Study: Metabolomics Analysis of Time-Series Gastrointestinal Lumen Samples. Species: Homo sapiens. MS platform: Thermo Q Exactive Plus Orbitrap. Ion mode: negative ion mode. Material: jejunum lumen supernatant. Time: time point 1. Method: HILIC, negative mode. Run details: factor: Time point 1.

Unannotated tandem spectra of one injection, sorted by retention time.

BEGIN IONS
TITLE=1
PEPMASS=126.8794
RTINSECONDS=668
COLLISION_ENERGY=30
50.3101 3
54.9190 3
109.3101 3
126.8795 100
END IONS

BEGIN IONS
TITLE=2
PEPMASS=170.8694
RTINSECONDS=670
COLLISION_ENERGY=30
126.8794 100
END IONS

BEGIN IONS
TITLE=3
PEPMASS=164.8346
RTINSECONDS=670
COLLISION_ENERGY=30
135.0892 2
136.9310 28
164.8346 100
END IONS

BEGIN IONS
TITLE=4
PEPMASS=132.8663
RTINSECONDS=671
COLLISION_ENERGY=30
66.5651 1
115.0019 6
132.8662 100
END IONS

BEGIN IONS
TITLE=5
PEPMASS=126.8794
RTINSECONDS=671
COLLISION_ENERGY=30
59.0488 4
59.9475 4
63.0813 4
81.0623 4
82.9386 3
89.9086 4
94.9977 3
95.0063 3
102.8815 3
104.0019 3
107.1055 4
115.9898 3
120.8831 4
126.8794 100
END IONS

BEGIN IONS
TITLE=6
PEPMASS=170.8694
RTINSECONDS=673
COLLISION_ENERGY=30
126.8794 100
END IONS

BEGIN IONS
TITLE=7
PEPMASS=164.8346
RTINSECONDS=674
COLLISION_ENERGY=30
136.9309 27
164.8345 100
END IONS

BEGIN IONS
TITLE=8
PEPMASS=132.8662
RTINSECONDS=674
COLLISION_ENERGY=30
71.0122 2
115.0020 5
128.8458 1
132.8661 100
END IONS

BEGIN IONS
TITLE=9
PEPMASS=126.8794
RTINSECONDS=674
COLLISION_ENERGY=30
65.4497 4
95.5219 4
110.0056 4
126.8793 100
END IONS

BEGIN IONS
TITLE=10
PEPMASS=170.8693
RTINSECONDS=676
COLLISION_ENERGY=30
126.8794 100
END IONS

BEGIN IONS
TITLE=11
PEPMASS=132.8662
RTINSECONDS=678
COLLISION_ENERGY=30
51.0558 1
71.0122 2
115.0026 2
132.8662 100
END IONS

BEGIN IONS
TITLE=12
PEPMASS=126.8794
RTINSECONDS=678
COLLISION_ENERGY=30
61.2711 4
72.7502 5
74.2448 5
74.6659 4
98.0214 6
123.8310 6
126.8795 100
END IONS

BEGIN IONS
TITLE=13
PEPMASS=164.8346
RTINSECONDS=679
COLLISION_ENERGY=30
136.9303 23
164.8347 100
END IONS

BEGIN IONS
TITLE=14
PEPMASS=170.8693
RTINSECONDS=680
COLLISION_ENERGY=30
126.8794 100
END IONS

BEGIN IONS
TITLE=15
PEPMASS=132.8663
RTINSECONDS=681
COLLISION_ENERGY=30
69.9530 1
71.0122 2
115.0019 2
132.8662 100
END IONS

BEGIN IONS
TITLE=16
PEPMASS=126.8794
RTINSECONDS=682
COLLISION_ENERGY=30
63.8154 4
66.7727 4
86.1403 5
126.8795 100
END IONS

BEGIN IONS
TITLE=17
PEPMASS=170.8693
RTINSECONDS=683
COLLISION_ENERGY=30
126.8794 100
END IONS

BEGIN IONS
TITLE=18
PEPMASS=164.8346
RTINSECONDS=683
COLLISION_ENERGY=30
134.3931 2
136.9307 21
164.8346 100
END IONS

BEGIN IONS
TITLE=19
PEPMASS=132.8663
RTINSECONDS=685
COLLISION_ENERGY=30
59.1103 1
59.2506 1
61.6268 1
64.2283 2
70.6631 1
99.2340 1
106.5227 1
132.8662 100
END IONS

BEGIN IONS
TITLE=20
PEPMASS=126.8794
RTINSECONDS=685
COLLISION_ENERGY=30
55.1203 4
97.7418 5
126.8794 100
END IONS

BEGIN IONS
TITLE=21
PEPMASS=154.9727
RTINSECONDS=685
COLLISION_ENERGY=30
66.9929 18
110.9827 100
154.9724 21
END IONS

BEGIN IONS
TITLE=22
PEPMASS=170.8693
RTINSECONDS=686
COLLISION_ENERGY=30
126.8794 100
END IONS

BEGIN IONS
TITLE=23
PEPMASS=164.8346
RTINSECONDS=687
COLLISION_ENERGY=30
136.9305 18
144.9929 2
145.7159 2
164.8346 100
END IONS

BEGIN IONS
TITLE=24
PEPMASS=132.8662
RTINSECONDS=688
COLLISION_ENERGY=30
50.9466 1
71.0121 1
115.0016 2
121.9844 1
132.8661 100
END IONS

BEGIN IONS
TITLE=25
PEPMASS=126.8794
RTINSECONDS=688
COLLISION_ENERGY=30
58.9026 5
66.4407 4
74.4385 5
92.1780 4
126.8794 100
END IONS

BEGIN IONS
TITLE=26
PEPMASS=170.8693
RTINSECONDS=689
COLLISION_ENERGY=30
126.8794 100
END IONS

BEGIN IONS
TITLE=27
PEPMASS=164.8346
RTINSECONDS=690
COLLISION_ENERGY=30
125.7224 2
136.9305 20
164.8347 100
END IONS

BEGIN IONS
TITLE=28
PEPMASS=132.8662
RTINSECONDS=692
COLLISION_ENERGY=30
52.3778 1
54.5092 1
70.2044 1
77.2253 1
100.9474 1
115.0018 2
129.7821 1
132.8662 100
END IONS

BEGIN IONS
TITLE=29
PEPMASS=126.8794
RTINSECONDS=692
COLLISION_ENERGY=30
125.8720 9
126.8796 100
END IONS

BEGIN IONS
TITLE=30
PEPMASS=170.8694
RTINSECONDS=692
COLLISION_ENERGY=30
126.8794 100
END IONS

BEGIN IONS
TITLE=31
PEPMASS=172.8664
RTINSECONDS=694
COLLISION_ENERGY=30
128.8764 100
END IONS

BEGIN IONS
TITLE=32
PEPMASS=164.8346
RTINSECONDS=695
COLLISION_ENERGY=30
136.9311 17
146.6056 2
149.0872 2
164.8346 100
END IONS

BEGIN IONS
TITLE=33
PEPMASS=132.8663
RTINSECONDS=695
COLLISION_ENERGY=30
54.1103 1
70.0403 1
91.1826 1
124.1713 1
132.8662 100
END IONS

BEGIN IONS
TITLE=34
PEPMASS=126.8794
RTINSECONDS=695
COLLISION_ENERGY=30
53.2355 5
61.0380 4
86.2130 5
108.3354 5
126.8795 100
END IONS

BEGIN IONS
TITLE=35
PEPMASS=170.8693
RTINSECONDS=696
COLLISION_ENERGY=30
126.8794 100
END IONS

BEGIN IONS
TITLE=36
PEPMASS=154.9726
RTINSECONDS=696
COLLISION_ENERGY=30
66.9929 23
110.9827 100
154.9726 23
END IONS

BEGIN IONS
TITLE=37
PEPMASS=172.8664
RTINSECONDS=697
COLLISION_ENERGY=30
128.8764 100
END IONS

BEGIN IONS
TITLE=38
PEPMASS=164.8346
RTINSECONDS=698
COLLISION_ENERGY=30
133.4287 2
136.9308 15
164.8346 100
END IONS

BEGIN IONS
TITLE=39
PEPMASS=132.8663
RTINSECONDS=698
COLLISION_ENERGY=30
73.4345 1
92.4417 1
93.3001 1
98.2794 1
115.0019 2
132.8662 100
END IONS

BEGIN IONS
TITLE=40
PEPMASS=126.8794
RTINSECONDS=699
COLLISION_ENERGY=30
52.8280 5
90.4524 5
96.4710 5
126.8794 100
END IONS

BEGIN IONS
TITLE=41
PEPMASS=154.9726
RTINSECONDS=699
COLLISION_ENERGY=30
66.9930 15
110.9827 100
154.9725 19
END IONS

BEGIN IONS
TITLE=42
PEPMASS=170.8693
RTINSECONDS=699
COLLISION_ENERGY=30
126.8794 100
END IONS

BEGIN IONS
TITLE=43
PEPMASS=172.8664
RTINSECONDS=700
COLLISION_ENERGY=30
128.8764 100
END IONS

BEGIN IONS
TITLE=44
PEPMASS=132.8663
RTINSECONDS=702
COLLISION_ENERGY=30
53.0400 1
53.1175 1
87.6634 1
132.8662 100
END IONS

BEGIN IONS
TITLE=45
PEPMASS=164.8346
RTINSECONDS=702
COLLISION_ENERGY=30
136.9310 15
164.8346 100
END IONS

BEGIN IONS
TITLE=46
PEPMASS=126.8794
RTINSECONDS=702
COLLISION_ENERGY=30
62.4494 5
64.8044 5
77.1307 5
82.9882 9
126.8795 100
END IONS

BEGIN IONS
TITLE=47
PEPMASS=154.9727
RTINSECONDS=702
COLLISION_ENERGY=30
66.9929 17
110.9827 100
154.9724 16
END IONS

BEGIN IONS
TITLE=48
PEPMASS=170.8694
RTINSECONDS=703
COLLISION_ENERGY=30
126.8794 100
END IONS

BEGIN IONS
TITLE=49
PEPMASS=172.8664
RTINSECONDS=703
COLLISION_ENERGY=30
128.8764 100
END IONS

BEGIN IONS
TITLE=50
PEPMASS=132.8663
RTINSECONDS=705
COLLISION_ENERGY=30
76.8788 1
96.0925 1
115.0020 2
132.8662 100
END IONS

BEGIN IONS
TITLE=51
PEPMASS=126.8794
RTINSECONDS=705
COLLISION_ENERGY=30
50.1776 3
53.4206 5
57.1486 4
91.8190 4
111.5974 4
126.8794 100
END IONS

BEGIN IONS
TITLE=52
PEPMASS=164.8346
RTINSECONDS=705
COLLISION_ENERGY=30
136.9308 15
164.8346 100
END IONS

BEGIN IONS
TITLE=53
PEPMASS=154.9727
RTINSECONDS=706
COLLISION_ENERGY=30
66.9929 17
110.9827 100
154.9726 17
END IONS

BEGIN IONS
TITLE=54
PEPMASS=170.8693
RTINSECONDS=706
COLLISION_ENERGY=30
126.8794 100
END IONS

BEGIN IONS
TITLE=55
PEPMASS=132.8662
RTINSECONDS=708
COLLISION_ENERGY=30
52.9850 1
55.0437 1
69.0673 1
115.0019 2
132.8662 100
END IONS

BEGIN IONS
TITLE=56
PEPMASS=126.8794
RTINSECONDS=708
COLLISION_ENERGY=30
54.5093 4
55.8456 4
59.2786 4
60.8656 4
65.9771 5
105.7808 5
118.6242 4
126.8795 100
END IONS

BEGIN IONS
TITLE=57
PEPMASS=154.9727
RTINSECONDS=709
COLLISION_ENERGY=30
66.9929 18
110.9828 100
154.9725 20
END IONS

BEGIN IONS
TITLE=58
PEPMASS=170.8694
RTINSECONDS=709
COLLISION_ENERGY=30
126.8794 100
END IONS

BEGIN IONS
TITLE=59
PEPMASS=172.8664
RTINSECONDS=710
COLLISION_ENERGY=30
128.8764 100
END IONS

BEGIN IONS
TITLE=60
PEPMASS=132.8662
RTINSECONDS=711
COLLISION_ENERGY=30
62.9376 1
71.0121 2
76.8947 1
115.0020 1
132.8662 100
END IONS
